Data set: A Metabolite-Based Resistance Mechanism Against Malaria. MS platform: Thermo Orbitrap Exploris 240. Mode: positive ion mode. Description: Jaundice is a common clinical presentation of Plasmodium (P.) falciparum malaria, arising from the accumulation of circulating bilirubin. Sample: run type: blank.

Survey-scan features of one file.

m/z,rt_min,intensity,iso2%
450.378,0.77,6.6e4,-
422.383,0.77,6.5e4,-
368.264,0.77,6.4e4,-
410.346,0.77,6.1e4,-
388.269,0.77,5.7e4,-
454.373,0.77,5.4e4,-
420.331,0.77,5.0e4,-
484.383,0.77,5.0e4,-
349.294,0.77,4.9e4,-
318.190,0.77,3.7e4,-
459.355,0.77,3.4e4,-
466.409,0.77,3.3e4,-
341.243,0.77,3.3e4,-
261.130,0.77,3.3e4,-
354.227,0.77,3.3e4,-
485.355,0.77,3.2e4,-
198.160,0.77,2.7e4,-
277.200,0.78,1.2e5,-
171.138,0.78,1.1e5,-
414.284,0.78,1.0e5,-
409.342,0.78,8.0e4,-
580.456,0.78,6.7e4,-
368.300,0.78,4.8e4,-
338.253,0.78,4.8e4,-
598.576,0.78,3.8e4,-
400.305,0.78,3.5e4,-
386.326,0.78,3.5e4,-
426.305,0.78,3.2e4,-
381.310,0.80,8.5e4,-
326.377,0.80,7.6e4,-
370.404,0.80,7.6e4,-
344.242,0.80,5.4e4,-
94.065,0.80,2.6e4,-
434.362,0.81,1.2e5,-
386.362,0.81,1.2e5,-
129.066,0.81,1.1e5,-
400.378,0.81,1.1e5,-
356.388,0.81,9.6e4,-
324.237,0.81,9.6e4,-
284.331,0.81,9.5e4,-
367.268,0.81,7.8e4,-
316.211,0.81,7.2e4,-
334.287,0.81,5.8e4,-
460.268,0.81,5.2e4,-
322.258,0.81,4.9e4,-
492.404,0.81,4.8e4,-
299.345,0.81,4.1e4,-
326.341,0.81,3.5e4,-
227.127,0.81,3.4e4,-
354.248,0.81,3.2e4,-
293.195,0.81,3.0e4,-
153.091,0.81,2.9e4,-
204.087,0.81,2.4e4,-
242.175,0.83,1.0e5,-
354.284,0.83,9.6e4,-
302.196,0.83,5.2e4,-
342.336,0.83,4.0e4,-
426.269,0.83,3.8e4,-
370.279,0.83,3.5e4,-
330.227,0.83,3.4e4,-
86.079,0.85,1.1e5,-
126.102,0.85,1.0e5,-
375.321,0.85,8.3e4,-
103.086,0.85,7.8e4,-
358.367,0.85,7.8e4,-
308.252,0.85,6.0e4,-
122.071,0.85,5.5e4,-
294.279,0.86,1.1e5,-
296.243,0.86,9.0e4,-
212.164,0.86,8.3e4,-
230.175,0.86,7.8e4,-
186.148,0.86,7.8e4,-
79.041,0.86,6.9e4,-
364.232,0.86,3.2e4,-
79.080,0.89,1.2e5,-
256.263,0.89,1.2e5,-
302.305,0.89,1.1e5,-
116.107,0.89,1.1e5,-
608.384,0.89,1.1e5,-
198.148,0.89,9.7e4,-
71.084,0.91,1.1e5,-
111.020,0.92,1.1e5,-
226.012,0.92,1.0e5,-
125.986,0.94,1.2e5,-
192.976,0.94,1.2e5,-
140.995,0.94,1.2e5,-
223.988,0.94,1.1e5,-
118.122,0.94,8.9e4,-
113.107,0.95,1.3e5,-
225.126,0.95,7.3e4,-
131.118,0.95,7.1e4,-
334.911,0.95,5.7e4,-
293.190,0.95,5.3e4,-
174.148,0.95,4.7e4,-
125.071,0.95,4.5e4,-
86.096,0.97,8.4e4,-
129.102,0.97,6.8e4,-
136.061,0.97,6.7e4,-
73.076,0.97,6.1e4,-
210.112,0.97,5.7e4,-
